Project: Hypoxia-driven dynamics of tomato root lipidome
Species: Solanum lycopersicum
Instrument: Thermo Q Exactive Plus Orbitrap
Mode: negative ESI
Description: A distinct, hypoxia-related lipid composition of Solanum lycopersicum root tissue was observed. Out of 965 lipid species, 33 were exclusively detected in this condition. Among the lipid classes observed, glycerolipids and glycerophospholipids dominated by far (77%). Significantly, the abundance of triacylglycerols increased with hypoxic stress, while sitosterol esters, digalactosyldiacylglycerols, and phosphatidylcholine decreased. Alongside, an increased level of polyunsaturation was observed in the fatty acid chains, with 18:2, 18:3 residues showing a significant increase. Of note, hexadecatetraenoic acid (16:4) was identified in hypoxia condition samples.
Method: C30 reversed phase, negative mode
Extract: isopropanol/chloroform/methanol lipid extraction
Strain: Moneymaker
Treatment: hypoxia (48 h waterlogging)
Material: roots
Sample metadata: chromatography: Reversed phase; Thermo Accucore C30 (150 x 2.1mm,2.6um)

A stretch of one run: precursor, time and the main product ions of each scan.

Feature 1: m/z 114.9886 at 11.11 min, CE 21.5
68.9119	60
68.9161	142
68.9942	89
97.9298	98
99.9244	999
114.9890	12

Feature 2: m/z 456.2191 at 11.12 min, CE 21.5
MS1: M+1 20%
55.8946	74
99.9244	692
100.9320	225
115.9193	330
144.9222	389
158.9734	84
369.6578	82
393.1901	72
411.2209	999

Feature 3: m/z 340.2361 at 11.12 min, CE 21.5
68.9039	26
80.1141	22
146.9224	40
192.9277	33
249.8253	39
340.2367	999

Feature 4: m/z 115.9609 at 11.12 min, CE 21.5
69.4970	233
99.9243	999

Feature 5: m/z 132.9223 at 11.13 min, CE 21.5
71.0697	20
100.9321	89
115.9194	999
116.9196	38
132.9222	205

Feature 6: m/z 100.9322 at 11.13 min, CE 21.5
99.9244	237
100.9247	207
100.9321	999
100.9666	6

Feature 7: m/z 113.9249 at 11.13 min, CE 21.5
57.0329	6
59.0487	8
68.9943	289
69.9976	273
76.9437	7
97.9299	125
113.9249	999

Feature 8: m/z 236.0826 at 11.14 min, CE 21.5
87.9237	98
91.9297	309
103.9187	290
174.0085	264
176.0243	780
178.0403	999
190.8321	90
236.0832	212

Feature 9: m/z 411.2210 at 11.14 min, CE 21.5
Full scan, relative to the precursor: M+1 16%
63.2408	16
65.5926	15
70.5339	71
70.5382	47
116.9273	39
219.3510	15
411.2208	999

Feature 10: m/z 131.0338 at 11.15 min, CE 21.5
56.9135	23
63.0566	24
71.0184	71
71.0227	67
85.0644	61
87.0437	119
98.9380	60
99.9244	256
113.9249	999
131.0335	48

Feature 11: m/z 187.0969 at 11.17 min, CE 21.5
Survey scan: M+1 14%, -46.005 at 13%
59.0121	32
61.0459	25
92.9308	30
99.9245	50
113.9244	31
115.9194	44
125.0959	404
142.8971	100
143.8977	119
158.8928	114
159.8934	160
187.0969	999

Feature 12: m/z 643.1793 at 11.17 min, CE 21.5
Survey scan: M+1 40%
100.9323	230
115.9195	516
158.9745	999
181.0934	33
217.0286	33

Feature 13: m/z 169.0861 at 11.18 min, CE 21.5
59.0876	63
71.0484	51
71.0754	219
71.0794	106
71.0826	90
97.0645	96
125.0595	109
125.0959	999
169.0859	403

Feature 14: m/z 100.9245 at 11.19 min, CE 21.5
99.9243	319
100.9025	6
100.9247	275
100.9322	999
100.9656	8

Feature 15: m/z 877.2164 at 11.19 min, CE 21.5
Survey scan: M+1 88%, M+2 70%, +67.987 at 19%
74.9891	75
77.0203	13
91.0206	997
92.9999	26
96.9587	22
115.9191	17
149.0083	41
165.0399	932
179.0554	19
223.0057	29
223.0280	999
223.0507	28
239.0345	30
239.0595	943
239.0850	23
297.0475	145
306.1559	14
313.0786	103
396.9180	14

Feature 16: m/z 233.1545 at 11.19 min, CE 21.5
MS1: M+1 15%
83.0487	11
176.9419	13
188.9429	10
233.1541	999

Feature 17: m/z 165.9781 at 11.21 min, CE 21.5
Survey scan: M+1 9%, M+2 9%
59.0386	8
80.9610	8
96.0678	8
134.0058	10
150.0074	10
165.9781	999

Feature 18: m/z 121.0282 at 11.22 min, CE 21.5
74.9962	30
83.9033	32
94.0281	52
98.1360	35
121.0282	999

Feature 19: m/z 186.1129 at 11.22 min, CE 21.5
86.8840	41
93.8556	43
125.0961	582
142.8968	89
158.8924	296
186.1126	999

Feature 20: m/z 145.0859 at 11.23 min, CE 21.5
83.0487	37
99.0800	16
99.9243	41
100.9322	539
101.0593	26
101.9325	58
115.9194	999
116.9193	116
116.9273	44
145.0852	21

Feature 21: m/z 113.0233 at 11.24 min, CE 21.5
59.0488	10
68.9942	999

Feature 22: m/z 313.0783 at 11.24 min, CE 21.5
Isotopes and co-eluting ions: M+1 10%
66.8916	77
70.0577	424
70.0619	180
75.0073	704
91.0206	999
142.9050	65
208.7944	66
255.2312	108

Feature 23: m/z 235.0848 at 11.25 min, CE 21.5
90.9320	599
92.0271	250
102.9323	265
103.9187	283
106.9268	435
145.0160	999
146.9587	591
173.0127	311
178.0399	283
180.9133	250
184.9022	255

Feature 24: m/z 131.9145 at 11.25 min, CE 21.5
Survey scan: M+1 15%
99.9244	54
100.9320	67
115.9194	999
116.9268	12

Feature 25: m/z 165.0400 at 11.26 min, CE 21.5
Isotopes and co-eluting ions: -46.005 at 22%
71.0707	191
71.0764	387
71.0801	292
118.0808	102
121.0283	569
121.8893	105
149.0084	999
165.0396	824

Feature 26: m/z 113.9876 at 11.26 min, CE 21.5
66.0772	25
68.9943	999
69.9976	862
97.9299	266
113.9879	188

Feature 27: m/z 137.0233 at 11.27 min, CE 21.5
61.9770	112
69.9463	999
93.0331	881
108.0206	130
137.0231	821

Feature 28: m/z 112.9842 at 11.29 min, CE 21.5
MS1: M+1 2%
59.0488	11
68.9943	999
112.9842	98

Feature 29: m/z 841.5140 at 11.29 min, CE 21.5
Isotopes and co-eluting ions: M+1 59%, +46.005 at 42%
61.9868	31
244.9851	10
645.1478	11
841.5144	999

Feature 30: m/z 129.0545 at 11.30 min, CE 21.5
84.9371	381
84.9835	739
85.0278	999
99.9245	976
101.0233	354
129.0550	486

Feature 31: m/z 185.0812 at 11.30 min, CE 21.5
123.0803	176
125.0957	145
140.8987	636
141.0907	726
156.8938	999
168.1845	77
185.0811	461

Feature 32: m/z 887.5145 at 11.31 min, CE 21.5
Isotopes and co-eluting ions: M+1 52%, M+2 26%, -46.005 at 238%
68.9942	158
112.9842	999
239.1604	11
518.8624	12
801.3953	12

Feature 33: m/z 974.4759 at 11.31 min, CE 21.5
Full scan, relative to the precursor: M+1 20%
68.9009	999
90.9320	55
91.9299	96
92.9275	123
146.9222	170
146.9335	31
147.9198	171
148.9176	450
149.9358	664
192.9283	97
193.9259	500
194.9232	243
579.2030	42
760.3712	40
823.7046	41

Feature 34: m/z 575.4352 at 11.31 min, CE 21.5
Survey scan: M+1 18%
56.9707	44
63.9386	50
71.0740	96
71.0789	110
71.0822	83
88.1141	43
132.9031	49
241.2177	102
251.0351	43
333.2107	454
398.4005	45
413.2868	46
501.2528	42
509.2691	59
575.4351	999

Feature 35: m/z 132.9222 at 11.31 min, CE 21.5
71.0695	18
100.9321	63
115.9194	999
116.9197	44
132.9222	190

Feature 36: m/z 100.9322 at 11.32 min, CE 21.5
70.7916	28
100.9322	999

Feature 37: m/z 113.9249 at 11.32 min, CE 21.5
57.0329	18
63.0866	15
68.9943	510
69.9976	426
84.0428	14
97.9300	133
113.9249	999

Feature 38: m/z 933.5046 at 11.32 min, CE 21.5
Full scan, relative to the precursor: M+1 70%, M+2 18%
71.0717	24
71.0766	106
71.0803	49
71.9786	22
80.9363	23
100.9322	234
115.9193	604
158.9744	999
208.8156	26
337.9892	25
600.7618	27

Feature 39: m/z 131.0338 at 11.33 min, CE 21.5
71.0220	230
85.0643	115
87.0436	389
99.9245	220
113.9249	999
131.0337	158

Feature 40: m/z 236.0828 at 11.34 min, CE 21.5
59.0390	93
91.9297	276
103.9188	291
105.9103	96
145.9293	121
174.0083	309
176.0246	759
178.0403	999
198.1500	128
236.0849	189
